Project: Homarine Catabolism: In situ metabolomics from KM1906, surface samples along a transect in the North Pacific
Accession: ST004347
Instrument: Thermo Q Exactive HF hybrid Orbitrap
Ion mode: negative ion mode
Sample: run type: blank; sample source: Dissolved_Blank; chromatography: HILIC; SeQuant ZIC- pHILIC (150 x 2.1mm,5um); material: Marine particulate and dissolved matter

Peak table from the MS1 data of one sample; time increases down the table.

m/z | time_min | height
212.018 | 2.92 | 1.6e5
111.055 | 2.92 | 1.4e5
227.100 | 2.92 | 1.2e5
134.035 | 2.92 | 1.1e5
136.051 | 2.92 | 9.0e4
130.040 | 2.92 | 8.7e4
283.630 | 2.92 | 7.7e4
81.045 | 2.92 | 7.7e4
215.082 | 2.92 | 6.7e4
130.063 | 2.93 | 3.2e5
77.968 | 2.93 | 8.4e4
157.012 | 2.93 | 8.3e4
61.998 | 2.95 | 2.5e5
101.023 | 2.95 | 8.5e4
99.019 | 2.95 | 7.2e4
166.014 | 2.96 | 2.9e5
105.045 | 2.96 | 1.7e5
171.067 | 2.96 | 1.2e5
150.067 | 2.96 | 8.9e4
148.051 | 2.96 | 8.5e4
107.024 | 2.96 | 4.4e4
128.054 | 2.98 | 7.1e4
169.086 | 2.98 | 6.3e4
63.961 | 2.99 | 8.0e4
160.040 | 3.03 | 1.3e5
146.024 | 3.03 | 8.8e4
213.030 | 3.06 | 1.6e5
61.018 | 3.07 | 2.9e5
124.042 | 3.07 | 5.5e4
91.980 | 3.07 | 5.3e4
215.082 | 3.10 | 7.7e4
122.024 | 3.12 | 1.8e5
181.025 | 3.12 | 7.7e4
182.964 | 3.12 | 6.1e4
164.035 | 3.13 | 8.4e4
109.941 | 3.13 | 6.5e4
148.040 | 3.15 | 7.9e4
189.030 | 3.15 | 7.5e4
151.039 | 3.15 | 7.0e4
95.975 | 3.15 | 6.8e4
162.019 | 3.16 | 1.6e5
122.060 | 3.18 | 1.0e5
150.019 | 3.19 | 1.1e5
168.050 | 3.19 | 8.8e4
157.086 | 3.19 | 5.8e4
61.018 | 3.21 | 2.4e5
212.241 | 3.21 | 1.0e5
227.097 | 3.21 | 1.0e5
142.014 | 3.21 | 8.9e4
145.051 | 3.22 | 3.0e5
82.040 | 3.22 | 2.5e5
92.024 | 3.22 | 2.3e5
134.035 | 3.22 | 1.4e5
284.268 | 3.22 | 1.3e5
133.051 | 3.22 | 1.3e5
105.045 | 3.22 | 1.2e5
129.055 | 3.22 | 1.2e5
313.931 | 3.22 | 7.7e4
88.003 | 3.22 | 7.2e4
171.102 | 3.24 | 8.7e4
150.055 | 3.24 | 8.4e4
63.961 | 3.25 | 6.5e4
111.055 | 3.27 | 2.4e5
123.056 | 3.27 | 1.7e5
136.051 | 3.27 | 1.6e5
82.029 | 3.27 | 1.6e5
148.051 | 3.27 | 1.2e5
81.045 | 3.27 | 1.1e5
97.040 | 3.27 | 9.9e4
99.019 | 3.27 | 9.7e4
100.039 | 3.27 | 7.7e4
143.071 | 3.27 | 7.4e4
173.957 | 3.29 | 1.7e5
211.051 | 3.29 | 9.0e4
61.027 | 3.29 | 5.7e4
91.980 | 3.29 | 4.3e4
101.023 | 3.30 | 7.8e4
227.095 | 3.33 | 8.8e4
221.155 | 3.35 | 1.1e5
215.082 | 3.35 | 6.8e4
78.966 | 3.36 | 7.4e4
211.067 | 3.36 | 6.2e4
130.040 | 3.39 | 1.4e5
150.067 | 3.39 | 9.9e4
124.051 | 3.39 | 8.3e4
121.051 | 3.39 | 6.1e4
134.972 | 3.39 | 5.8e4
114.019 | 3.39 | 5.2e4
95.024 | 3.39 | 4.9e4
292.892 | 3.42 | 7.0e4
145.040 | 3.44 | 3.0e5
118.040 | 3.44 | 1.9e5
146.024 | 3.44 | 6.5e4
82.960 | 3.45 | 4.7e4
88.003 | 3.45 | 4.4e4
310.903 | 3.48 | 1.2e5
133.991 | 3.48 | 6.6e4
87.008 | 3.48 | 6.4e4
170.028 | 3.48 | 5.5e4
173.035 | 3.50 | 1.1e5
